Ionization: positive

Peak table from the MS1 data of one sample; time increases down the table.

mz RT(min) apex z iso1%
522.302 11.49 8.4e1 - -
497.316 11.49 7.3e1 1 32
533.354 11.49 2.3e1 - -
141.963 11.50 6.7e1 - -
574.257 11.50 1.0e1 - -
243.212 11.51 1.7e1 - -
137.966 11.51 1.1e1 - -
284.920 11.51 4.1e0 - -
538.316 11.52 6.0e1 - -
515.322 11.52 2.1e1 - -
602.270 11.52 1.2e1 - -
245.882 11.52 4.4e0 - -
596.311 11.53 2.4e1 - -
113.021 11.53 2.0e1 - -
112.516 11.53 1.4e1 - -
102.038 11.53 7.1e0 - -
111.981 11.54 1.6e1 - -
617.218 11.54 1.2e1 - -
540.302 11.54 6.7e0 - -
534.298 11.54 6.1e0 - -
102.090 11.55 8.0e0 - -
224.002 11.56 1.0e1 - -
139.991 11.57 5.7e1 - -
633.211 11.57 3.9e1 - -
243.889 11.57 1.4e1 - -
479.309 11.58 5.3e1 - -
141.006 11.58 3.0e1 - -
147.953 11.58 8.1e0 - -
171.989 11.58 7.1e0 - -
260.898 11.58 7.1e0 - -
128.956 11.59 4.3e1 - -
112.523 11.59 1.6e1 - -
100.009 11.59 1.6e1 - -
169.987 11.59 1.1e1 - -
498.322 11.59 8.1e0 - -
158.970 11.60 6.4e1 - -
182.981 11.60 3.6e1 - -
522.102 11.60 4.8e0 - -
335.269 11.61 9.6e1 - -
113.968 11.61 5.9e1 - -
112.519 11.61 2.5e1 - -
580.284 11.62 4.1e1 - -
596.317 11.62 2.6e1 - -
101.066 11.62 1.1e1 - -
143.964 11.64 4.0e1 - -
533.379 11.64 2.0e1 - -
581.353 11.64 1.8e1 - -
542.327 11.64 1.0e1 - -
147.060 11.64 5.1e0 - -
110.968 11.64 4.1e0 - -
532.352 11.64 4.4e1 - -
125.969 11.64 1.1e1 - -
505.255 11.64 9.1e0 - -
521.353 11.65 7.3e1 - -
470.299 11.65 3.0e0 - -
261.228 11.66 5.0e1 - -
469.133 11.66 5.2e0 - -
635.188 11.67 3.5e1 - -
155.978 11.67 7.3e0 - -
101.962 11.67 6.8e0 - -
111.519 11.68 3.1e1 - -
102.086 11.68 6.1e0 - -
102.028 11.68 6.1e0 - -
115.966 11.69 2.7e1 - -
113.017 11.69 2.0e1 - -
279.234 11.69 4.7e1 - -
112.516 11.69 2.8e1 - -
114.972 11.69 6.1e0 - -
568.261 11.70 1.4e1 - -
137.972 11.70 1.1e1 - -
610.224 11.70 8.1e0 - -
114.015 11.70 7.1e0 - -
356.308 11.71 5.1e0 - -
140.994 11.72 3.1e1 - -
1103.787 11.72 8.1e0 - -
101.072 11.73 1.7e1 - -
139.992 11.74 6.8e1 - -
158.965 11.75 7.3e1 - -
141.961 11.75 5.3e1 - -
637.259 11.75 9.1e0 - -
144.988 11.75 8.1e0 - -
101.009 11.78 1.0e1 - -
1103.061 11.79 6.1e0 - -
505.257 11.80 9.1e0 - -
158.969 11.81 6.8e1 - -
597.303 11.81 3.7e1 - -
279.235 11.82 3.5e1 - -
633.234 11.82 1.2e1 - -
650.192 11.82 9.5e0 - -
223.992 11.83 2.5e1 - -
183.987 11.83 6.1e0 - -
144.991 11.84 1.4e1 - -
159.999 11.84 4.1e0 - -
111.520 11.85 4.2e1 - -
125.976 11.85 1.0e1 - -
195.997 11.85 5.1e0 - -
186.152 11.86 5.1e0 - -
279.241 11.87 3.8e1 - -
366.387 11.87 2.1e1 - -
111.980 11.87 1.7e1 - -
102.508 11.87 9.1e0 - -
102.131 11.87 4.1e0 - -
580.286 11.88 1.5e1 - -
110.509 11.88 3.0e0 - -
158.970 11.89 7.3e1 - -
130.967 11.89 2.7e1 - -
101.071 11.89 1.4e1 - -
597.310 11.90 3.3e1 - -
114.073 11.90 7.1e0 - -
186.982 11.91 3.1e1 - -
185.993 11.91 6.1e0 - -
337.279 11.91 7.0e1 - -
112.520 11.91 2.4e1 - -
142.996 11.91 1.6e1 - -
137.974 11.93 1.4e1 - -
633.239 11.93 6.1e0 - -
572.437 11.94 1.6e1 - -
528.414 11.95 3.1e1 - -
108.019 11.95 8.1e0 - -
201.000 11.95 5.1e0 - -
141.963 11.96 6.0e1 - -
184.990 11.96 4.7e1 - -
128.954 11.96 2.9e1 - -
433.241 11.97 1.8e1 - -
445.321 11.97 6.3e1 - -
124.963 11.98 1.1e1 - -
114.977 11.98 5.1e0 - -
101.959 11.98 3.0e0 - -
141.967 11.99 6.0e1 - -
186.962 11.99 3.3e1 - -
115.969 11.99 2.6e1 - -
396.342 12.00 5.2e1 - -
145.957 12.00 2.2e1 - -
380.326 12.00 2.0e1 - -
110.522 12.00 8.1e0 - -
236.963 12.01 6.1e0 - -
128.958 12.02 3.0e1 - -
125.995 12.02 8.1e0 - -
114.014 12.02 8.1e0 - -
158.965 12.02 6.7e1 - -
113.013 12.02 2.4e1 - -
144.982 12.02 9.1e0 - -
359.273 12.02 9.1e0 - -
139.993 12.03 7.5e1 - -
379.314 12.03 4.7e1 - -
126.970 12.03 1.1e1 - -
100.011 12.04 2.2e1 - -
130.972 12.04 2.1e1 - -
149.031 12.04 5.1e0 - -
100.954 12.04 5.1e0 - -
125.973 12.05 1.8e1 - -
159.964 12.05 1.2e1 - -
338.285 12.05 1.1e1 - -
158.970 12.06 7.6e1 - -
440.369 12.07 5.2e1 - -
144.989 12.08 1.0e1 - -
365.144 12.08 6.1e0 - -
490.354 12.08 1.3e1 - -
182.976 12.09 4.2e1 - -
113.968 12.10 5.1e1 - -
528.419 12.10 3.3e1 - -
621.439 12.10 7.1e0 - -
101.073 12.11 1.6e1 - -
155.011 12.11 1.2e1 - -
145.957 12.12 2.0e1 - -
154.980 12.13 3.3e1 - -
513.324 12.13 7.1e0 - -
371.281 12.13 4.1e1 - -
313.243 12.15 7.4e1 - -
433.257 12.15 2.3e1 - -
125.976 12.15 1.3e1 - -
493.320 12.15 1.0e1 - -
112.964 12.15 8.7e0 - -
379.323 12.16 4.5e1 - -
256.926 12.16 9.1e0 - -
309.229 12.16 4.1e0 - -
141.971 12.17 7.9e1 - -
113.018 12.18 2.8e1 - -
441.348 12.18 1.2e1 - -
108.018 12.18 8.1e0 - -
523.354 12.19 2.9e1 - -
117.975 12.19 8.7e0 - -
351.317 12.19 4.1e0 - -
180.972 12.19 3.0e0 - -
454.304 12.20 7.7e1 - -
115.969 12.20 3.9e1 - -
141.003 12.20 3.2e1 - -
241.889 12.20 2.0e1 - -
179.001 12.21 1.0e1 - -
305.272 12.22 5.1e0 - -
243.895 12.24 2.0e1 - -
117.962 12.24 1.5e1 - -
114.021 12.24 1.0e1 - -
167.986 12.24 8.0e0 - -
108.966 12.24 9.3e0 - -
143.965 12.25 4.9e1 - -
114.973 12.25 5.6e0 - -
182.974 12.26 5.1e1 - -
102.508 12.26 1.2e1 - -
283.234 12.27 1.6e1 - -
125.984 12.27 1.3e1 - -
480.329 12.27 9.1e0 - -
110.521 12.28 8.1e0 - -
101.069 12.30 1.5e1 - -
100.510 12.31 5.8e1 - -
182.982 12.32 5.0e1 - -
126.973 12.32 1.2e1 - -
449.284 12.32 8.4e0 - -
144.979 12.34 1.2e1 - -
149.958 12.34 1.1e1 - -
143.960 12.35 3.6e1 - -
100.011 12.35 1.9e1 - -
154.962 12.35 1.7e1 - -
523.355 12.36 2.1e1 - -
165.981 12.36 2.0e1 - -
459.345 12.36 1.1e1 - -
115.969 12.38 3.6e1 - -
138.977 12.38 1.1e1 - -
101.070 12.40 1.5e1 - -
513.387 12.41 3.0e0 - -
109.516 12.42 5.1e0 - -
391.299 12.42 4.1e0 - -
140.955 12.43 2.3e1 - -
335.255 12.44 1.7e1 - -
284.917 12.44 1.3e1 - -
101.069 12.45 1.4e1 - -
562.555 12.45 3.0e0 - -
186.978 12.46 4.6e1 - -
111.523 12.46 4.5e1 - -
101.508 12.46 1.0e1 - -
242.888 12.46 6.1e0 - -
108.963 12.47 1.2e1 - -
178.990 12.47 1.1e1 - -
130.974 12.48 2.0e1 - -
138.974 12.48 1.4e1 - -
145.965 12.49 2.4e1 - -
224.987 12.50 9.7e0 - -
158.004 12.51 1.1e1 - -
100.015 12.52 2.0e1 - -
140.961 12.52 1.8e1 - -
556.446 12.52 1.6e1 - -
167.984 12.52 1.0e1 - -
125.960 12.52 1.5e1 - -
144.986 12.52 1.2e1 - -
125.966 12.53 1.4e1 - -
110.522 12.53 8.6e0 - -
101.503 12.53 8.2e0 - -
306.900 12.53 8.0e0 - -
141.970 12.54 8.4e1 - -
113.965 12.54 4.8e1 - -
468.368 12.54 1.5e1 - -
279.159 12.54 7.3e0 - -
109.022 12.54 4.1e0 - -
184.994 12.55 5.6e1 - -
124.958 12.56 1.4e1 - -
299.906 12.56 3.0e0 - -
137.968 12.57 2.4e1 - -
112.960 12.57 8.6e0 - -
355.280 12.58 3.0e0 - -
522.361 12.60 4.8e1 - -
112.520 12.60 3.1e1 - -
130.973 12.60 1.6e1 - -
171.150 12.60 5.1e0 - -
114.020 12.62 9.7e0 - -
114.969 12.62 5.1e0 - -
155.973 12.63 1.1e1 - -
158.967 12.64 5.0e1 - -
525.752 12.64 3.0e0 - -
117.963 12.65 2.0e1 - -
108.018 12.65 5.1e0 - -
156.990 12.67 2.0e1 - -
142.987 12.68 2.1e1 - -
113.969 12.68 4.1e1 - -
101.504 12.68 7.2e0 - -
101.076 12.69 1.8e1 - -
139.996 12.70 8.3e1 - -
141.972 12.71 8.5e1 - -
112.518 12.71 3.2e1 - -
128.957 12.73 2.5e1 - -
108.517 12.73 5.1e0 - -
165.989 12.74 3.1e1 - -
100.955 12.74 5.3e0 - -
124.963 12.75 1.1e1 - -
112.965 12.75 1.1e1 - -
172.995 12.75 6.3e0 - -
110.024 12.76 3.8e1 - -
112.110 12.77 6.1e0 - -
186.979 12.78 3.4e1 - -
244.896 12.78 4.8e0 - -
153.968 12.79 1.5e1 - -
126.968 12.79 1.7e1 - -
100.011 12.80 1.4e1 - -
144.976 12.80 1.2e1 - -
143.969 12.81 5.5e1 - -
110.023 12.81 3.8e1 - -
150.002 12.81 9.1e0 - -
188.969 12.81 3.0e0 - -
110.519 12.82 9.4e0 - -
101.071 12.83 2.3e1 - -
482.441 12.83 4.1e0 - -
113.967 12.84 5.1e1 - -
110.968 12.84 6.4e0 - -
245.901 12.84 8.2e0 - -
195.997 12.85 1.3e1 - -
149.021 12.85 9.1e0 - -
176.980 12.85 5.1e0 - -
184.996 12.86 6.2e1 - -
111.521 12.86 4.6e1 - -
115.969 12.87 3.6e1 - -
564.558 12.88 5.1e0 - -
108.958 12.89 1.4e1 - -
171.162 12.89 5.1e0 - -
125.968 12.90 1.8e1 - -
158.966 12.90 4.8e1 - -
128.955 12.90 2.8e1 - -
139.993 12.91 9.6e1 - -
143.963 12.91 5.3e1 - -
137.955 12.92 1.2e1 - -
108.022 12.92 8.4e0 - -
101.507 12.92 7.1e0 - -
386.359 12.92 5.1e0 - -
223.999 12.93 3.8e1 - -
172.977 12.93 6.2e0 - -
111.523 12.94 5.2e1 - -
130.971 12.95 1.4e1 - -
224.986 12.95 7.1e0 - -
566.548 12.95 5.1e0 - -
115.964 12.95 2.8e1 - -
126.971 12.95 1.9e1 - -
109.529 12.95 6.1e0 - -
186.977 12.96 4.7e1 - -
102.036 12.96 6.1e0 - -
182.971 12.97 6.4e1 - -
141.985 12.97 4.6e1 - -
112.521 12.97 3.3e1 - -
143.970 12.98 5.3e1 - -
100.014 12.98 2.0e1 - -
363.314 12.98 1.4e1 - -
115.969 12.99 3.4e1 - -
125.968 12.99 1.4e1 - -
160.983 12.99 7.1e0 - -
113.963 13.01 3.2e1 - -
128.955 13.01 1.7e1 - -
117.969 13.01 1.4e1 - -
532.478 13.01 8.1e0 - -
112.520 13.01 4.0e1 1 10
144.986 13.01 1.5e1 - -
108.021 13.01 9.8e0 - -
101.074 13.02 2.0e1 - -
143.000 13.02 1.7e1 - -
102.087 13.02 8.1e0 - -
380.342 13.02 5.1e0 - -
618.591 13.02 3.1e0 - -
137.971 13.03 2.3e1 - -
114.012 13.04 8.1e0 - -
142.987 13.05 2.0e1 - -
138.980 13.05 1.7e1 - -
102.505 13.06 1.0e1 - -
201.979 13.07 5.1e0 - -
102.094 13.07 4.1e0 - -
101.508 13.08 1.5e1 - -
394.349 13.09 9.3e0 - -
110.522 13.09 7.1e0 - -
100.012 13.11 2.2e1 - -
156.991 13.11 1.6e1 - -
158.966 13.12 3.2e1 - -
108.021 13.12 9.1e0 - -
873.569 13.12 5.1e0 - -
679.413 13.12 9.1e0 - -
110.020 13.13 4.0e1 - -
258.899 13.13 6.8e0 - -
111.525 13.14 5.0e1 - -
153.964 13.15 9.1e0 - -
492.463 13.15 3.0e0 - -
100.957 13.16 1.3e1 - -
114.019 13.16 7.7e0 - -
110.520 13.16 7.1e0 - -
137.970 13.17 2.4e1 - -
128.953 13.17 2.4e1 - -
101.015 13.17 1.4e1 - -
223.999 13.17 4.4e1 - -
111.974 13.17 1.4e1 - -
531.418 13.18 1.8e1 - -
117.971 13.19 1.7e1 - -
138.985 13.19 1.6e1 - -
149.993 13.19 1.2e1 - -
112.520 13.20 3.0e1 - -
241.885 13.20 2.3e1 - -
100.961 13.20 9.1e0 - -
463.296 13.20 6.1e0 - -
184.991 13.23 7.3e1 - -
143.967 13.23 6.3e1 - -
258.911 13.23 1.0e1 - -
108.016 13.23 4.1e0 - -
338.278 13.23 1.8e1 - -
101.507 13.23 1.2e1 - -
100.015 13.24 1.7e1 - -
151.981 13.25 1.3e1 - -
114.017 13.25 9.3e0 - -
147.958 13.25 4.1e0 - -
